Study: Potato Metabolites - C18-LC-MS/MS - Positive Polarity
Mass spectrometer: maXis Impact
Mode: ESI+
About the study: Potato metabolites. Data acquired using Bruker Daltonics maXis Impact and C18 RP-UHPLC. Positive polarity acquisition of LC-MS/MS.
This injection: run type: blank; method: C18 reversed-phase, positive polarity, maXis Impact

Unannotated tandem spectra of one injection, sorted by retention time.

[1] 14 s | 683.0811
strong (>30%): 622.0296
medium (5-30%): 171.0750 208.9152 208.9727 223.1040 223.8739 230.9530 291.9299 295.0193 348.1371 373.1837 394.9324 399.0287 418.9071 432.9283 452.9337 478.9926 539.9980 609.7116 622.1008 623.0392 623.0993

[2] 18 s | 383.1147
strong (>30%): 203.0515
medium (5-30%): 117.9610 142.9925 158.9099 168.9569 171.0048 178.9872 185.0036 186.9641 195.0731 198.9888 200.0083 204.0548 204.9801 205.0677 215.8754 220.9856 223.0357 235.9932 331.2081 339.1583 345.3343

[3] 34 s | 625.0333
strong (>30%): 622.0278 623.0310
medium (5-30%): 393.9696 475.9927 477.9886 540.0048 558.0147
weak (<5%): 125.9916 289.9408 331.9523 351.9609 413.9741 415.9725 455.9864 541.0080 559.0180

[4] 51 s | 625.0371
strong (>30%): 622.0282 623.0311
medium (5-30%): 477.9888 540.0053
weak (<5%): 331.9506 333.9468 393.9695 413.9756 415.9706 455.9869 475.9946 541.0073 558.0156

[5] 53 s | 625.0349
strong (>30%): 622.0284 623.0311
medium (5-30%): 477.9893 540.0046 558.0142
weak (<5%): 289.9443 291.9366 331.9514 351.9581 393.9687 413.9757 415.9698 455.9840 475.9926 541.0062

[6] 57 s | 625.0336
strong (>30%): 622.0283 623.0319
medium (5-30%): 477.9876 540.0056 558.0154
weak (<5%): 331.9515 351.9606 393.9697 413.9760 415.9727 455.9844 475.9913 478.9874 541.0107

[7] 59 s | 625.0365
strong (>30%): 622.0278 623.0309
medium (5-30%): 477.9891 540.0034 558.0171
weak (<5%): 331.9514 351.9596 393.9697 413.9758 415.9707 455.9859 475.9914 541.0079

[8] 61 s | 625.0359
strong (>30%): 622.0290 623.0308
medium (5-30%): 393.9696 477.9885 540.0032 541.0077 558.0148
weak (<5%): 331.9519 413.9760 415.9712 455.9878 475.9932

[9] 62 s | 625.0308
strong (>30%): 622.0284 623.0303
medium (5-30%): 477.9870 540.0046 558.0162
weak (<5%): 289.9386 331.9523 351.9583 393.9703 413.9736 415.9706 455.9848 475.9930 541.0059

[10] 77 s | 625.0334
strong (>30%): 622.0289 623.0297
medium (5-30%): 477.9895 540.0051 541.0064 558.0163
weak (<5%): 331.9552 351.9570 393.9695 413.9763 415.9712 455.9855 475.9911 478.9901

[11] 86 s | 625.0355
strong (>30%): 622.0289 623.0311
medium (5-30%): 477.9886 540.0068 541.0092 558.0168
weak (<5%): 331.9536 393.9690 413.9743 415.9689 455.9868 475.9934

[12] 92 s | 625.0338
strong (>30%): 622.0288 623.0316
medium (5-30%): 393.9691 477.9875 540.0045 558.0145
weak (<5%): 331.9528 413.9744 415.9705 455.9863 475.9904 541.0096 559.0179
